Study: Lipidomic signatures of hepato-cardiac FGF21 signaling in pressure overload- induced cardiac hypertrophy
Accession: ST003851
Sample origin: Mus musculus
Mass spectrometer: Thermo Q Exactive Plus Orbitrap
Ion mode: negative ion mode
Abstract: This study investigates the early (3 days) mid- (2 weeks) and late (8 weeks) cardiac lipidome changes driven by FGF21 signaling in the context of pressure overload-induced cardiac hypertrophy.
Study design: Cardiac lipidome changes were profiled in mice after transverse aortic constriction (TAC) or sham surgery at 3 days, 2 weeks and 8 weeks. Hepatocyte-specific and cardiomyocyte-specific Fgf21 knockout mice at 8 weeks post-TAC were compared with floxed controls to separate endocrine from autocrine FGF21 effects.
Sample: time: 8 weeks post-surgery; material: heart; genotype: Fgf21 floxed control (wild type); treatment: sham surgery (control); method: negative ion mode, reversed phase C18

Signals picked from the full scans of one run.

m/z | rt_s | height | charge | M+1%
839.620 | 792 | 3.6e5 | 1 | 57
626.548 | 792 | 2.5e5 | 1 | 44
598.517 | 792 | 2.3e5 | - | -
735.581 | 792 | 1.9e5 | - | -
718.575 | 792 | 1.7e5 | - | -
760.585 | 792 | 1.4e5 | - | -
815.563 | 792 | 1.2e5 | 1 | 69
723.536 | 792 | 1.1e5 | - | -
743.595 | 792 | 1.0e5 | - | -
774.545 | 792 | 9.9e4 | - | -
695.504 | 792 | 9.2e4 | - | -
663.047 | 792 | 7.4e4 | - | -
577.049 | 792 | 7.4e4 | - | -
207.113 | 792 | 7.0e4 | - | -
242.176 | 792 | 6.5e4 | - | -
347.034 | 792 | 6.3e4 | - | -
191.082 | 792 | 6.0e4 | - | -
693.038 | 792 | 6.0e4 | - | -
617.063 | 792 | 5.9e4 | - | -
980.590 | 793 | 4.0e5 | 1 | 61
899.647 | 793 | 3.1e5 | 1 | 55
979.592 | 793 | 2.9e5 | - | -
701.584 | 793 | 1.4e5 | 1 | 52
541.051 | 793 | 7.6e4 | - | -
160.973 | 793 | 7.5e4 | - | -
232.930 | 793 | 7.3e4 | - | -
917.698 | 793 | 6.8e4 | - | -
327.008 | 793 | 6.8e4 | - | -
427.021 | 793 | 6.4e4 | - | -
559.021 | 793 | 6.4e4 | - | -
697.050 | 793 | 6.3e4 | - | -
274.996 | 793 | 6.3e4 | - | -
399.027 | 793 | 6.2e4 | - | -
863.687 | 794 | 2.5e5 | 1 | 46
710.650 | 794 | 1.2e5 | - | -
369.036 | 794 | 9.5e4 | - | -
591.048 | 794 | 6.9e4 | - | -
224.998 | 794 | 6.1e4 | - | -
349.013 | 794 | 1.1e5 | - | -
844.644 | 794 | 9.9e4 | - | -
245.004 | 794 | 9.1e4 | - | -
547.021 | 794 | 7.7e4 | - | -
209.003 | 794 | 7.6e4 | - | -
187.097 | 794 | 7.6e4 | - | -
397.031 | 794 | 7.3e4 | - | -
298.996 | 794 | 6.3e4 | - | -
413.026 | 794 | 6.3e4 | - | -
625.050 | 794 | 6.2e4 | - | -
180.991 | 794 | 6.0e4 | - | -
173.100 | 794 | 5.9e4 | - | -
523.040 | 794 | 5.9e4 | - | -
331.023 | 794 | 5.8e4 | - | -
513.019 | 794 | 5.8e4 | - | -
417.017 | 794 | 5.8e4 | - | -
323.014 | 795 | 1.3e5 | - | -
483.045 | 795 | 8.9e4 | - | -
595.023 | 795 | 8.6e4 | - | -
212.997 | 795 | 8.5e4 | - | -
152.996 | 795 | 7.5e4 | - | -
477.038 | 795 | 7.3e4 | - | -
317.006 | 795 | 7.1e4 | - | -
495.029 | 795 | 7.0e4 | - | -
643.040 | 795 | 6.5e4 | - | -
851.565 | 795 | 6.5e4 | - | -
615.046 | 795 | 6.3e4 | - | -
367.020 | 795 | 6.0e4 | - | -
262.995 | 796 | 9.1e4 | - | -
257.005 | 796 | 8.5e4 | - | -
264.991 | 796 | 7.3e4 | - | -
178.858 | 797 | 2.9e5 | - | -
877.630 | 797 | 1.6e5 | 1 | 77
176.858 | 797 | 1.6e5 | - | -
208.848 | 797 | 1.0e5 | - | -
533.043 | 797 | 9.3e4 | - | -
593.044 | 797 | 7.7e4 | - | -
152.885 | 797 | 6.2e4 | - | -
883.692 | 798 | 1.1e5 | - | -
433.012 | 798 | 8.7e4 | - | -
903.507 | 798 | 7.9e4 | - | -
641.044 | 798 | 6.2e4 | - | -
854.592 | 798 | 5.8e4 | - | -
659.036 | 798 | 5.8e4 | - | -
816.593 | 798 | 2.0e5 | 1 | 51
872.618 | 798 | 1.5e5 | - | -
832.609 | 798 | 1.4e5 | - | -
463.023 | 798 | 8.0e4 | - | -
335.014 | 798 | 7.1e4 | - | -
974.617 | 798 | 6.1e4 | - | -
268.986 | 798 | 6.0e4 | - | -
1187.752 | 799 | 3.7e5 | 1 | 74
210.848 | 799 | 1.6e5 | - | -
797.656 | 799 | 7.9e4 | - | -
846.602 | 800 | 3.7e5 | 1 | 45
971.654 | 800 | 1.4e5 | - | -
790.540 | 800 | 1.0e5 | - | -
230.987 | 800 | 6.0e4 | - | -
483.009 | 800 | 5.8e4 | - | -
936.671 | 801 | 8.0e4 | - | -
557.025 | 801 | 6.3e4 | - | -
910.656 | 802 | 1.1e5 | - | -
